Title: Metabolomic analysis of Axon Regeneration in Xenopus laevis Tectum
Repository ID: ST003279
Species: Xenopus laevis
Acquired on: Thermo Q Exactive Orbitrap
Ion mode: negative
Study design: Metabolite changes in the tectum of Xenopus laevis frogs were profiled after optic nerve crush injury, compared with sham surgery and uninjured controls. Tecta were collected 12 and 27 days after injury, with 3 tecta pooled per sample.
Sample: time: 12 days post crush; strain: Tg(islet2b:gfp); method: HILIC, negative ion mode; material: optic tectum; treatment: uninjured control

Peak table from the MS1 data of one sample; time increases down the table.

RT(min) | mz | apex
5.02 | 265.8512 | 2.1e4
5.02 | 135.9701 | 1.9e4
5.02 | 159.8593 | 1.8e4
5.02 | 248.9605 | 1.8e4
5.02 | 217.8598 | 1.8e4
5.02 | 165.8433 | 1.8e4
5.02 | 184.8859 | 1.7e4
5.02 | 197.7779 | 1.5e4
5.02 | 267.8483 | 1.5e4
5.02 | 225.8465 | 1.4e4
5.02 | 197.8365 | 1.3e4
5.02 | 127.8690 | 1.1e4
5.02 | 192.9284 | 1.1e4
5.02 | 168.8748 | 1.1e4
5.02 | 152.8829 | 1.1e4
5.02 | 197.8238 | 1.0e4
5.02 | 195.8264 | 9.1e3
5.02 | 197.7967 | 9.1e3
5.02 | 258.9161 | 9.1e3
5.02 | 194.9148 | 9.0e3
5.02 | 220.8558 | 8.4e3
5.02 | 243.7553 | 8.2e3
5.02 | 195.7365 | 7.7e3
5.02 | 417.6443 | 7.5e3
5.02 | 247.8904 | 7.1e3
5.02 | 178.9037 | 7.1e3
5.02 | 87.7170 | 6.9e3
5.02 | 119.9460 | 6.9e3
5.02 | 229.8841 | 6.8e3
5.02 | 239.7603 | 6.7e3
5.02 | 409.6564 | 6.2e3
5.02 | 197.8277 | 6.2e3
5.02 | 321.1029 | 4.7e3
5.02 | 199.8204 | 4.3e3
5.04 | 199.8100 | 2.9e4
5.04 | 87.7191 | 6.0e3
5.04 | 432.5826 | 4.6e3
5.05 | 87.7202 | 9.0e3
5.05 | 142.8957 | 6.3e3
5.05 | 177.8648 | 4.0e3
